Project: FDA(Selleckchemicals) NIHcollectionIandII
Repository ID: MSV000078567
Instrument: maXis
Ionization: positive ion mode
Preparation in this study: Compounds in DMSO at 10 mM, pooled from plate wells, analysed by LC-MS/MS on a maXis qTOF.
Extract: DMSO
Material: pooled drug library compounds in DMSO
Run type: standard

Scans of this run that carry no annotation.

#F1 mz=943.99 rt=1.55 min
strong (>30%): 943.99
weak (<5%): 224.20 470.73 676.77 793.01 879.15 885.87 943.79 944.18

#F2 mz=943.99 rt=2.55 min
strong (>30%): 943.99
weak (<5%): 476.86 503.06 675.84 747.76 756.85 798.67 851.16 890.00 893.78 893.91 902.72 925.89 942.38 944.23

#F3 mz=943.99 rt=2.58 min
strong (>30%): 943.99
weak (<5%): 187.06 388.95 494.04 606.27 658.81 705.22 759.60 828.80 904.94 943.80 944.23 944.29 944.34

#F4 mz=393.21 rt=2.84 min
strong (>30%): 393.21
medium (5-30%): 149.02 158.70 167.04 171.06 188.04 195.10 213.06 249.65 250.22 279.19 294.17 331.23 334.30 358.22 370.21 373.25 390.26 391.21 391.27 391.30

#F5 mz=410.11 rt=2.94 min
strong (>30%): 393.08 410.11
medium (5-30%): 222.00 225.04 251.04 258.01 262.06 274.08 281.03 283.03 290.06 292.06 293.10 315.03 349.09 350.09 351.09 381.09 392.10 394.08 395.08 396.08
weak (<5%): 69.53 170.86 198.04 236.01 241.46 254.02 264.06 282.03 286.44 287.01 288.00 291.12 301.01 305.03

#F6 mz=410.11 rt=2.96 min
strong (>30%): 290.06 393.08 395.08 410.11
medium (5-30%): 116.46 145.08 191.05 193.98 194.59 199.05 221.99 228.08 245.05 254.02 255.02 260.05 262.07 267.01 281.03 282.03 283.03 286.00 291.07 292.07 315.03 317.04 321.05 334.66 336.94 349.09 350.09 351.09 385.75 388.89 394.08 396.08

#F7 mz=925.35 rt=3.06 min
strong (>30%): 474.17 475.18 922.01 923.01
medium (5-30%): 476.18 789.99
weak (<5%): 452.20 677.97 678.97 925.36

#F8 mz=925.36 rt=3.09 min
strong (>30%): 474.17 922.01 923.01
medium (5-30%): 475.18 677.97 790.00
weak (<5%): 476.18 790.98

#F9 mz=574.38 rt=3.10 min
strong (>30%): 574.38
medium (5-30%): 556.37
weak (<5%): 168.11 217.08 222.13 254.12 265.15 272.02 294.17 298.21 308.20 309.18 344.23 346.23 364.26 365.25 440.28 441.25 450.05 457.30 458.29 459.29 460.29 469.27 484.30 485.31 486.29 500.32 501.32 527.00 529.05 545.51 557.37 558.36 574.28 574.66

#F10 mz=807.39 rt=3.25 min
strong (>30%): 415.19 416.19 433.20 807.39
medium (5-30%): 201.05 243.26 267.07 334.70 395.19 396.19 413.27 415.13 434.20 435.21 456.21
weak (<5%): 60.06 106.75 135.00 159.92 189.02 202.05 250.91 372.23 414.06 414.15 415.27 415.36 415.42 418.21 418.86 434.25 452.23 454.34 494.13 525.01 534.11

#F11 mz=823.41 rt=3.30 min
strong (>30%): 453.34 454.34
medium (5-30%): 101.40 147.83 155.70 161.13 189.17 193.12 211.15 219.17 235.49 252.05 263.17 276.21 290.48 294.92 303.18 310.99 374.07 380.27 426.35 435.32 437.94 453.02 453.88 455.34 471.35 472.35 482.99 503.91 647.37 648.38 679.64 772.57 819.39 823.42

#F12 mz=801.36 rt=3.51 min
strong (>30%): 432.14 434.14
medium (5-30%): 122.18 206.92 243.08 243.74 305.04 307.05 308.05 309.04 322.06 324.06 370.22 391.13 392.20 394.22 405.30 433.15 433.22 435.15 436.15 442.17 466.93 477.19 526.73 529.19 574.33 596.15 734.77 801.36
weak (<5%): 98.51 104.46 203.04 223.31 240.95 478.18

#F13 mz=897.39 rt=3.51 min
strong (>30%): 392.21 393.21 528.18
medium (5-30%): 529.18 530.18
weak (<5%): 158.96 200.22 295.68 394.21 531.19 897.39

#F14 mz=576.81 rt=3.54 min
strong (>30%): 392.21 393.21
medium (5-30%): 163.95 176.58 278.78 279.64 373.24 394.21 485.03 554.03 574.39
weak (<5%): 52.85 86.44 138.47 143.87 302.11 310.30 317.17 326.93 357.74 359.22 371.23 403.00 534.49 537.01 543.49 558.15

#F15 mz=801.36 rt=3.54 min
strong (>30%): 432.15 434.14
medium (5-30%): 144.45 159.67 179.02 243.08 256.81 268.60 282.04 298.00 307.05 308.05 310.05 315.31 322.07 350.07 360.28 370.21 391.05 392.21 393.25 404.14 404.97 406.14 433.15 435.14 500.15 528.19 575.71 801.37
weak (<5%): 69.78 321.05 322.03 405.13 432.24 635.37

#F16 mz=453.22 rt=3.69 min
strong (>30%): 453.23
medium (5-30%): 290.16
weak (<5%): 90.88 189.38 208.18 215.03 231.69 279.31 280.63 286.13 301.41 304.12 326.98 343.00 344.17 347.18 377.83 415.19 433.40 451.37 453.35 453.43

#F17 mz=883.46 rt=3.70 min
strong (>30%): 453.22 454.23 471.23
medium (5-30%): 455.23 472.24 473.24 883.46
weak (<5%): 171.43 293.63 332.22 451.20 453.09 455.19 471.08

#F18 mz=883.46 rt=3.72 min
strong (>30%): 453.23
medium (5-30%): 454.23 455.23 471.23 472.24 473.24 883.46
weak (<5%): 229.90 285.55 340.96 341.86 453.04 455.79 603.99

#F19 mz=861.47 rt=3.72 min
strong (>30%): 413.23 431.24
medium (5-30%): 56.77 64.86 65.95 75.09 76.48 77.19 135.08 147.08 163.11 183.26 185.10 186.10 225.12 226.14 227.14 230.58 242.80 263.15 265.15 270.66 273.63 275.16 277.16 287.14 305.15 307.17 323.16 338.56 395.22 413.14 414.23 415.24 432.24 433.26

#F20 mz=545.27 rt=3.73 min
strong (>30%): 115.04 453.22
medium (5-30%): 48.56 53.88 93.45 118.10 178.00 181.87 204.11 205.14 228.04 233.00 238.95 254.61 313.19 322.03 387.09 420.78 424.46 428.94 445.80 454.23 455.23 463.04 471.24 471.33 472.23 473.23 473.28 489.99 494.25 496.74 498.49 500.83 504.50 507.24

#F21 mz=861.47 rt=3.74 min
strong (>30%): 323.16 413.23 431.24
medium (5-30%): 82.98 88.90 135.08 147.08 148.08 150.06 155.08 168.85 171.08 173.10 187.07 212.12 225.13 226.13 227.14 249.12 261.13 263.14 264.15 265.16 275.15 277.16 295.17 341.17 392.13 414.23 415.24 421.07 431.17 431.34 432.25 433.22 433.26

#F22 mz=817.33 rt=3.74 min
strong (>30%): 387.10
medium (5-30%): 379.80 383.26 386.88 386.96 388.10 389.10 390.10 405.11 453.22 454.22 471.23 631.65
weak (<5%): 81.98 161.74 243.56 254.03 254.14 263.06 309.19 315.08 328.94 359.19 363.51 365.11 387.71 387.97 391.98 392.10 432.24 452.88 471.00 472.27 706.33 712.05 817.34

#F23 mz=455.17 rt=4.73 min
strong (>30%): 399.11 400.11 455.17
medium (5-30%): 47.33 85.62 160.03 174.06 184.03 188.86 190.09 233.43 233.88 243.10 263.14 265.09 265.73 266.06 274.16 308.59 338.17 339.86 363.68 386.28 389.94 394.38 398.69 399.93 401.12 401.16 402.12 433.19 439.70 452.19 455.33
weak (<5%): 233.15 413.27

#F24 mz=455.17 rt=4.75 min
strong (>30%): 399.11
medium (5-30%): 400.11 401.12 455.18
weak (<5%): 266.06

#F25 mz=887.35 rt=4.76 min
strong (>30%): 399.11 455.17
medium (5-30%): 69.93 131.79 135.00 158.96 174.06 174.40 184.22 195.84 228.89 265.08 266.05 357.76 394.75 400.11 401.11 420.54 456.18 457.18 572.84
weak (<5%): 326.08 356.11 458.19 501.84 804.86

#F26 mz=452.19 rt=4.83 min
strong (>30%): 399.11
medium (5-30%): 157.03 174.05 203.47 209.07 237.57 247.13 265.09 323.25 344.17 345.20 347.18 384.41 399.21 400.11 409.22 412.86 413.27 415.08 450.33 452.20
weak (<5%): 62.31 81.73 152.07 199.09 213.99 238.14 266.06 280.88 294.94 322.23 341.24 379.16 399.25 400.00 400.25

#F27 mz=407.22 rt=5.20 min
strong (>30%): 407.22
medium (5-30%): 124.95 129.22 136.01 266.70 279.16 284.95 314.46 347.19 349.22 366.22 407.31
weak (<5%): 293.06 348.20

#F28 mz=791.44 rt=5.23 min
strong (>30%): 407.22
medium (5-30%): 347.20 408.22 409.22 425.23 426.23
weak (<5%): 348.20 791.46

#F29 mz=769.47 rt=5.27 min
strong (>30%): 385.24 386.24
medium (5-30%): 96.51 108.37 118.00 124.13 149.09 158.96 163.11 169.52 171.03 187.11 214.17 224.15 225.17 240.75 241.16 255.17 263.18 264.19 265.20 267.18 268.18 282.20 283.20 287.12 289.20 298.56 307.20 325.21 326.22 349.42 387.24 388.87 500.82 627.80

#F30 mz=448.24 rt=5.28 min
strong (>30%): 407.22 408.22
medium (5-30%): 409.23 425.23 426.23
weak (<5%): 347.20

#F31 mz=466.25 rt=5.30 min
strong (>30%): 407.22 408.22
medium (5-30%): 124.24 204.90 240.09 347.19 365.21 407.12 407.92 425.24 426.23
weak (<5%): 195.38 214.13 248.03 248.16 319.56 359.05 373.18 385.23 402.34 404.36 407.88 409.22 410.35 410.45 427.24

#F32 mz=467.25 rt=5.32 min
strong (>30%): 407.22
medium (5-30%): 117.04 188.79 188.96 204.03 235.92 262.88 262.99 287.38 288.14 325.82 329.23 341.97 347.20 348.20 406.35 408.22 409.22 414.26 425.23 426.26 427.28 428.23 441.89 449.82 465.21 465.36 467.28

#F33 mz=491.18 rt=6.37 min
strong (>30%): 317.08 318.08 491.18
medium (5-30%): 73.10 117.07 133.98 182.09 198.74 200.26 203.10 226.09 233.79 237.11 246.59 252.09 266.40 294.52 299.06 303.08 319.08 331.09 343.16 347.50 354.89 372.19 375.12 375.90 376.12 389.16 400.18 416.87 421.24 422.55 425.27 470.20 489.31

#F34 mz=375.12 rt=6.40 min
strong (>30%): 303.07 317.08 375.12
medium (5-30%): 45.41 51.03 67.81 84.75 168.08 183.10 184.07 200.07 201.08 202.12 210.86 215.09 225.07 227.10 232.04 238.91 257.07 268.39 271.09 271.12 281.35 283.06 285.06 288.26 299.09 315.37 318.08 326.00 356.76 361.31 372.17 372.27 373.42

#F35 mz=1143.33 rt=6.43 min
strong (>30%): 515.18 651.15
medium (5-30%): 115.05 271.33 277.05 353.10 381.12 397.09 460.15 471.19 471.27 472.19 516.18 517.18 576.30 652.16 653.17 1011.10
weak (<5%): 121.02 158.96 166.61 278.05 326.29 326.99 473.20 474.18 474.27 481.75 483.07 513.48 518.18 632.67 649.01 651.00 654.17 655.17

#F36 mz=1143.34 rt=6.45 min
strong (>30%): 471.18 515.18 651.16
medium (5-30%): 158.97 398.11 516.18 652.15 653.16
weak (<5%): 199.34 277.06 317.89 337.13 353.10 360.59 379.83 397.09 418.14 430.89 472.20 517.19

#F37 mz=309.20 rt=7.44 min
strong (>30%): 309.20
medium (5-30%): 106.37 106.98 109.10 115.04 126.95 133.48 135.04 138.33 143.81 150.07 166.80 195.97 205.12 220.89 221.15 223.13 225.11 261.46 265.89 268.99 291.64 293.89 302.62 306.84 307.19 309.09 309.13 309.54

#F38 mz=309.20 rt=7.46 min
strong (>30%): 309.20
medium (5-30%): 121.02 221.15 309.13
weak (<5%): 107.28 115.28 137.00 140.69 150.18 153.00 156.08 158.98 164.94 175.63 182.87 195.03 209.63 223.13 223.31 231.05 236.83 247.99 248.56 249.11 258.15 263.99 270.27 274.05 282.47 285.28 287.85 304.65 307.22 309.01

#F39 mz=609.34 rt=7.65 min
strong (>30%): 609.34
weak (<5%): 127.07 136.01 177.12 207.08 223.05 250.12 263.15 270.99 271.98 306.26 329.86 330.90 347.17 374.66 405.25 414.02 421.24 426.84 427.18 446.41 482.99 505.89 509.27 522.89 541.80 550.84 558.79 571.65 573.32 587.34 594.31 607.47 609.22 609.66 609.70

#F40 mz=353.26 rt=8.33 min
strong (>30%): 353.26
medium (5-30%): 68.47 113.02 115.04 131.09 147.08 158.98 195.10 219.97 224.24 240.80 259.29 263.12 273.21 314.30 329.05 331.30 332.30 333.29 351.21 353.15 353.21
weak (<5%): 158.43 240.09 291.16 313.29
